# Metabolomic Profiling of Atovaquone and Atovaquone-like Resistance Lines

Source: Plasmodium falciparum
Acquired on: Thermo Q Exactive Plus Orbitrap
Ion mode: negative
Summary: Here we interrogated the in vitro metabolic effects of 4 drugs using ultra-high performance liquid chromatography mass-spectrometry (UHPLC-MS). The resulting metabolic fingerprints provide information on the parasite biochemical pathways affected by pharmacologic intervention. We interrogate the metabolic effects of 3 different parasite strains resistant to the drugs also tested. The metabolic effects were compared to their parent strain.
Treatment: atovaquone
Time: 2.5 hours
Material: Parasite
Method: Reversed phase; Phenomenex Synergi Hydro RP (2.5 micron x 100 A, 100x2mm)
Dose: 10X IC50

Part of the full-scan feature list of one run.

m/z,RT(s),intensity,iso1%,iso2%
435.119,803,2.5e5,15,-
228.051,803,2.4e5,-,-
215.056,803,1.1e5,-,-
138.971,804,6.4e5,-,-
248.077,804,2.7e5,12,-
333.111,804,2.3e5,-,-
274.057,804,2.1e5,-,-
273.002,804,1.6e5,-,-
247.039,804,9.0e4,-,-
461.011,805,1.2e5,-,-
254.103,805,1.1e5,-,-
628.057,805,2.5e5,16,-
432.055,805,2.4e5,15,-
343.140,805,1.2e5,-,-
246.017,806,4.3e5,9,-
751.042,806,1.9e5,18,-
370.055,806,1.3e5,-,-
905.044,806,1.3e5,26,-
211.981,806,9.9e4,-,-
302.533,806,9.1e4,-,-
206.968,806,5.5e5,-,-
360.971,806,5.3e5,8,-
212.978,806,3.8e5,-,-
524.982,806,3.7e5,11,-
129.056,806,3.5e5,-,-
210.982,806,2.5e5,-,-
284.911,806,2.5e5,12,-
282.953,806,2.4e5,-,-
678.986,806,1.6e5,12,-
232.984,806,1.5e5,-,-
516.231,806,1.2e5,19,-
186.113,807,2.7e5,13,-
297.918,807,2.2e5,-,-
792.068,807,1.0e5,32,-
168.981,807,1.0e5,-,-
308.978,808,5.6e5,6,-
248.023,808,3.5e5,15,-
437.168,808,6.8e5,20,-
161.009,808,1.8e5,-,-
182.997,808,1.0e5,-,-
202.036,809,6.0e5,8,-
198.077,810,1.5e5,-,-
928.062,810,1.1e5,-,-
177.040,811,1.7e5,-,-
367.019,811,1.2e5,-,-
169.050,811,1.1e5,-,-
764.051,811,3.9e5,24,-
619.996,811,1.2e5,-,-
753.060,811,1.1e5,54,-
380.016,812,2.1e5,-,-
620.020,812,1.7e5,15,-
125.061,812,1.7e5,-,-
241.012,812,1.3e5,-,-
214.036,813,2.2e5,-,-
188.093,813,1.2e5,-,-
588.075,814,5.8e5,16,-
250.973,814,3.8e5,-,-
136.077,814,3.7e5,11,-
454.231,814,3.6e5,18,-
160.893,814,2.5e5,-,-
259.057,814,2.4e5,-,-
161.890,814,1.6e5,-,-
158.890,814,1.6e5,-,-
161.894,814,1.5e5,-,-
174.908,814,1.4e5,-,-
173.909,814,1.3e5,-,-
112.040,814,1.2e5,-,-
423.152,814,1.1e5,-,-
163.890,814,9.9e4,-,-
162.893,814,4.0e5,-,-
164.889,814,2.4e5,-,-
159.894,814,2.3e5,-,-
176.909,814,1.9e5,-,-
204.904,814,1.9e5,-,-
162.888,814,1.7e5,-,-
164.895,814,1.5e5,-,-
158.893,814,1.4e5,-,-
197.043,814,1.3e5,-,-
170.911,814,1.3e5,-,-
198.905,814,1.2e5,-,-
289.068,815,5.0e5,11,-
156.895,815,2.1e5,-,-
201.904,815,1.3e5,-,-
166.891,815,1.2e5,-,-
160.889,815,9.8e4,-,-
206.900,815,9.1e4,-,-
198.992,815,3.0e5,-,-
169.087,815,2.2e5,-,-
202.903,815,1.3e5,-,-
129.092,817,5.9e5,7,-
463.999,817,1.4e5,-,-
184.976,817,9.9e4,-,-
320.052,818,4.2e5,8,-
416.060,818,2.9e5,11,-
205.072,818,9.5e4,-,-
228.051,818,6.1e5,9,-
493.131,818,1.9e5,17,-
545.139,818,1.7e5,-,-
597.147,818,1.0e5,-,-
266.958,819,5.9e5,-,-
440.133,819,5.7e5,20,-
173.009,819,4.1e5,6,-
282.953,819,3.3e5,-,-
840.036,819,2.5e5,19,-
418.019,819,1.3e5,-,-
274.054,819,1.1e5,-,-
200.056,819,9.7e4,-,-
539.984,820,4.4e5,11,-
500.963,820,3.0e5,9,-
219.562,820,1.6e5,-,-
538.100,820,1.5e5,-,-
273.004,820,9.3e4,-,-
300.237,820,8.9e4,-,-
178.963,820,5.2e5,-,-
630.274,820,2.2e5,28,-
196.932,820,1.4e5,-,-
566.123,820,1.1e5,-,-
515.986,820,9.0e4,-,-
202.109,821,4.5e5,12,-
381.072,821,4.0e5,12,-
203.056,821,3.8e5,10,-
436.956,821,3.6e5,-,-
140.967,821,3.2e5,-,-
254.949,821,2.4e5,-,-
314.877,821,1.8e5,-,-
195.927,821,1.3e5,-,-
292.895,821,1.3e5,-,-
210.992,821,1.0e5,-,-
120.994,821,1.7e5,-,-
332.190,821,9.8e4,-,-
218.905,821,9.3e4,-,-
348.185,822,4.6e5,-,-
142.963,822,1.2e5,-,-
141.056,822,4.3e5,8,-
414.045,822,3.4e5,13,-
176.926,822,1.8e5,-,-
165.019,823,2.2e5,-,-
256.970,823,1.0e5,-,-
229.002,823,9.5e4,-,-
157.087,824,5.9e5,10,-
194.967,824,1.7e5,-,-
176.936,824,1.6e5,-,-
200.945,824,1.4e5,-,-
145.014,824,1.3e5,-,-
558.065,824,3.1e5,18,-
334.958,824,2.7e5,-,-
273.073,824,1.6e5,-,-
284.223,824,1.3e5,-,-
255.085,824,1.1e5,-,-
153.056,824,1.1e5,-,-
266.900,824,9.6e4,-,-
279.106,824,9.6e4,-,-
411.083,825,9.2e4,-,-
208.062,825,4.6e5,13,-
337.104,825,2.0e5,16,-
373.307,826,2.8e5,24,-
163.040,826,1.7e5,-,-
156.067,827,3.6e5,7,-
276.199,827,2.8e5,13,-
237.074,827,2.0e5,12,-
174.113,827,1.8e5,-,-
200.986,827,1.4e5,-,-
296.184,827,3.8e5,16,-
334.072,827,1.6e5,-,-
376.100,828,1.1e5,-,-
199.098,828,2.1e5,-,-
251.051,829,1.6e5,-,-
197.080,829,1.2e5,-,-
155.033,829,9.3e4,-,-
223.020,830,3.9e5,8,-
185.043,830,1.8e5,-,-
168.981,830,1.6e5,-,-
257.101,830,1.1e5,-,-
327.038,830,9.2e4,-,-
260.150,830,3.5e5,13,-
138.056,830,1.5e5,-,-
215.093,830,1.4e5,-,-
326.061,830,9.2e4,-,-
317.099,831,4.6e5,15,-
200.129,831,2.4e5,-,-
290.197,831,1.9e5,18,-
211.098,831,1.4e5,-,-
213.075,831,1.3e5,-,-
402.046,832,1.5e5,-,-
162.085,832,1.1e5,-,-
298.970,833,3.3e5,-,-
304.213,833,1.9e5,-,-
374.956,833,1.8e5,-,-
287.089,833,1.6e5,-,-
190.093,833,1.1e5,-,-
152.039,833,1.0e5,-,-
160.935,833,9.9e4,-,-
523.990,834,6.8e5,12,-
191.090,834,4.4e5,-,-
138.985,834,3.7e5,-,-
147.091,834,2.1e5,-,-
554.984,834,1.5e5,-,-
115.076,834,1.1e5,-,-
726.001,834,1.1e5,21,-
875.034,834,2.1e5,-,-
291.181,835,3.2e5,16,-
449.008,835,1.0e5,24,-
145.104,835,1.0e5,-,-
313.163,836,1.8e5,-,-
363.120,836,1.4e5,18,-
289.068,837,5.1e5,10,-
508.025,837,3.1e5,-,-
274.057,837,2.9e5,14,-
401.016,837,3.5e5,16,-
303.077,837,1.1e5,-,-
196.976,838,5.1e5,-,-
189.094,838,2.6e5,8,-
248.023,839,4.0e5,13,-
228.094,839,9.8e4,-,-
199.061,840,1.4e5,-,-
401.051,840,9.3e4,-,-
161.045,840,1.5e5,-,-
378.098,841,4.4e5,14,-
273.109,841,1.7e5,-,-
285.073,841,1.2e5,-,-
144.045,841,1.1e5,-,-
664.118,841,1.9e5,26,-
415.355,842,5.0e5,25,-
199.098,842,1.3e5,-,-
157.051,843,2.0e5,-,-
182.989,844,4.1e5,-,-
444.070,844,2.0e5,13,-
391.310,844,1.7e5,19,-
427.178,844,9.5e4,-,-
855.365,844,9.5e4,43,-
199.061,844,9.3e4,-,-
158.082,844,5.7e5,8,-
272.223,844,1.7e5,19,-
233.103,844,1.5e5,-,-
377.136,845,3.4e5,26,-
141.056,845,1.4e5,-,-
188.982,846,3.3e5,-,-
340.213,846,1.0e5,-,-
272.114,846,5.6e5,13,-
215.176,846,3.3e5,14,-
205.072,846,2.2e5,-,-
228.124,847,4.7e5,13,-
211.098,847,2.1e5,-,-
348.257,847,1.0e5,-,-
268.119,848,6.1e5,12,-
368.242,848,2.4e5,-,-
212.166,848,2.2e5,-,-
327.038,848,1.2e5,-,-
392.264,848,1.0e5,-,-
322.216,848,9.1e4,-,-
329.281,849,1.7e5,-,-
127.001,850,4.0e5,-,-
299.006,850,2.9e5,-,-
296.184,850,2.0e5,-,-
197.080,850,1.2e5,-,-
170.052,850,1.2e5,-,-
240.124,850,1.1e5,-,-
200.093,850,9.9e4,-,-
179.035,850,9.0e4,-,-
223.020,850,4.9e5,-,-
185.043,850,1.9e5,-,-
305.023,850,9.8e4,-,-
259.166,851,2.0e5,13,-
251.051,852,2.0e5,-,-
198.077,852,1.6e5,-,-
211.059,852,9.8e4,-,-
305.081,853,1.6e5,-,-
155.033,853,1.0e5,-,-
226.145,854,5.7e5,-,-
170.119,854,5.0e5,12,-
237.074,854,3.2e5,11,-
261.096,854,1.2e5,-,-
153.016,854,1.2e5,-,-
319.097,855,1.4e5,-,-
141.056,855,1.4e5,-,-
152.019,855,9.1e4,-,-
362.617,855,1.2e5,37,-
202.987,856,1.6e5,-,-
726.242,856,9.5e4,38,-
224.129,856,1.5e5,15,-
214.145,856,1.2e5,-,-
217.072,857,2.6e5,-,-
251.112,858,1.8e5,-,-
194.046,859,1.1e5,-,-
136.077,860,4.8e5,-,-
232.155,860,4.6e5,-,-
230.530,860,2.5e5,-,-
462.067,861,5.9e5,16,-
313.129,861,1.5e5,-,-
443.229,862,6.8e5,23,-
224.056,862,6.0e5,12,-
163.061,862,4.0e5,-,-
512.323,862,3.0e5,22,-
401.182,862,2.5e5,23,-
187.061,862,2.4e5,-,-
327.027,862,2.0e5,14,-
188.093,862,1.8e5,-,-
453.213,862,1.8e5,-,-
395.111,862,1.6e5,-,-
300.182,862,1.6e5,-,-
203.033,862,1.4e5,-,-
323.131,862,1.4e5,-,-
457.603,862,1.3e5,41,-
286.166,862,1.3e5,-,-
469.208,862,1.1e5,-,-
369.276,862,9.4e4,-,-
284.150,862,9.0e4,-,-
419.171,862,3.7e5,26,-
123.618,862,2.2e5,-,-
603.262,862,1.1e5,44,-
439.159,863,2.3e5,23,-
584.381,863,1.3e5,40,-
401.339,864,3.4e5,24,-
244.155,864,2.8e5,15,-
138.020,864,2.3e5,-,-
302.161,864,2.3e5,17,-
243.171,864,1.8e5,14,-
282.208,864,1.1e5,-,-
280.132,864,9.6e4,-,-
304.177,864,1.9e5,23,-
445.032,864,1.3e5,-,-
443.184,864,1.0e5,40,-
159.080,866,1.7e5,-,-
164.035,866,1.2e5,-,-
718.306,867,3.7e5,32,-
169.087,867,2.3e5,-,-
316.249,867,1.5e5,-,-
301.213,867,1.1e5,-,-
289.166,867,1.5e5,-,-
368.244,867,1.2e5,-,-
404.266,868,3.9e5,26,-
247.116,868,3.1e5,-,-
264.131,868,2.3e5,16,22
391.209,868,2.0e5,-,-
246.120,868,1.7e5,-,-
342.044,869,6.3e5,-,-
159.082,869,4.4e5,-,-
318.229,869,3.5e5,-,-
159.076,869,2.6e5,-,-
259.136,869,2.6e5,-,-
269.137,869,2.0e5,-,-
369.590,869,1.9e5,31,-
159.128,869,1.8e5,-,-
206.109,869,1.4e5,-,-
165.019,869,1.4e5,-,-
159.139,869,1.4e5,-,-
217.125,869,1.3e5,-,-
740.188,869,1.1e5,-,-
335.208,869,1.1e5,-,-
159.120,869,1.0e5,-,-
223.116,869,1.4e5,-,-
343.099,869,1.1e5,-,-
257.080,869,1.1e5,-,-
326.202,870,4.3e5,14,73
202.113,870,3.6e5,-,-
195.079,870,1.5e5,-,-
523.286,870,1.3e5,31,-
240.051,870,1.1e5,-,-
169.062,870,9.4e4,-,-
265.127,871,5.5e5,-,-
317.092,871,4.4e5,14,-
204.109,871,4.2e5,10,13
358.224,871,4.2e5,24,-
249.112,871,3.5e5,-,-
183.102,871,2.6e5,-,-
465.230,871,2.6e5,20,-
221.120,871,2.2e5,-,-
207.101,871,1.9e5,-,-
248.116,871,1.8e5,-,-
238.978,871,1.7e5,-,-
417.181,871,1.7e5,-,-
217.061,871,1.5e5,-,-
255.091,871,1.4e5,-,-
525.235,871,1.3e5,-,-
423.198,871,1.3e5,28,-
185.099,871,1.2e5,-,-
158.817,871,1.0e5,-,-
343.048,871,9.9e4,-,-
219.087,871,9.8e4,-,-
123.120,871,9.6e4,-,-
239.090,871,2.6e5,11,-
323.109,871,2.6e5,17,-
339.179,871,2.2e5,22,-
517.269,871,1.7e5,24,-
285.132,871,9.4e4,-,-
317.197,872,2.1e5,24,-
455.229,872,4.8e5,23,-
315.182,872,2.5e5,-,-
386.255,872,1.0e5,-,-
159.123,873,4.4e5,9,-
163.061,873,3.7e5,-,-
439.159,873,2.1e5,22,-
159.129,873,1.9e5,-,-
337.164,873,1.8e5,-,-
159.077,873,1.8e5,-,-
603.262,873,1.4e5,36,-
446.349,874,3.7e5,-,-
584.381,874,3.4e5,38,-
453.213,874,3.2e5,26,-
159.084,874,2.7e5,-,-
